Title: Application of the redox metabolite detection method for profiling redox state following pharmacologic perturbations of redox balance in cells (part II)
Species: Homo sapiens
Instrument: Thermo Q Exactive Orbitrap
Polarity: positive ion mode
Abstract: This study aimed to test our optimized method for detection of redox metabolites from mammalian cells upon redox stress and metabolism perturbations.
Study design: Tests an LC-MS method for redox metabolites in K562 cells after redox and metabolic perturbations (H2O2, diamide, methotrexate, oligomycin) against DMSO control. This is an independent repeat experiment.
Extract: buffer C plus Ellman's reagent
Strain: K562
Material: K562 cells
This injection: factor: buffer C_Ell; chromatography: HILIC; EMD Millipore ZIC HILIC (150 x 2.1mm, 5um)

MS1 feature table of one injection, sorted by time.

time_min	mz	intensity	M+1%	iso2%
5.44	704.576	1.5e5	-	-
5.44	517.421	1.4e5	-	-
5.44	514.312	1.4e5	-	-
5.44	632.045	1.3e5	-	-
5.44	183.078	1.3e5	-	-
5.44	179.106	1.3e5	-	-
5.44	421.334	1.3e5	-	-
5.44	772.619	1.1e5	-	-
5.44	244.117	1.1e5	-	-
5.44	235.169	1.1e5	-	-
5.44	719.576	1.0e5	-	-
5.44	438.378	1.0e5	-	-
5.44	325.143	9.7e4	-	-
5.44	859.897	9.1e4	-	-
5.44	120.055	8.2e4	-	-
5.44	315.166	7.9e4	-	-
5.48	210.196	1.7e5	-	-
5.48	205.119	1.4e5	-	-
5.48	444.331	1.3e5	-	-
5.48	610.182	1.1e5	-	-
5.48	189.087	9.6e4	-	-
5.51	204.111	6.4e5	-	-
5.51	121.072	2.2e5	-	-
5.51	320.133	1.3e5	-	-
5.51	171.076	7.0e4	-	-
5.51	142.086	6.0e4	-	-
5.55	173.092	9.6e5	10	-
5.55	85.028	4.9e5	-	-
5.55	374.062	1.2e5	-	-
5.55	116.107	9.3e4	-	-
5.58	204.133	7.9e5	-	-
5.58	339.263	6.9e5	-	-
5.58	205.120	3.6e5	-	-
5.58	76.076	2.8e5	-	-
5.58	100.112	1.3e5	-	-
5.58	227.086	1.0e5	-	-
5.58	205.086	8.9e4	-	-
5.62	284.196	8.7e5	17	-
5.62	155.081	5.9e5	-	-
5.62	266.088	4.6e5	-	-
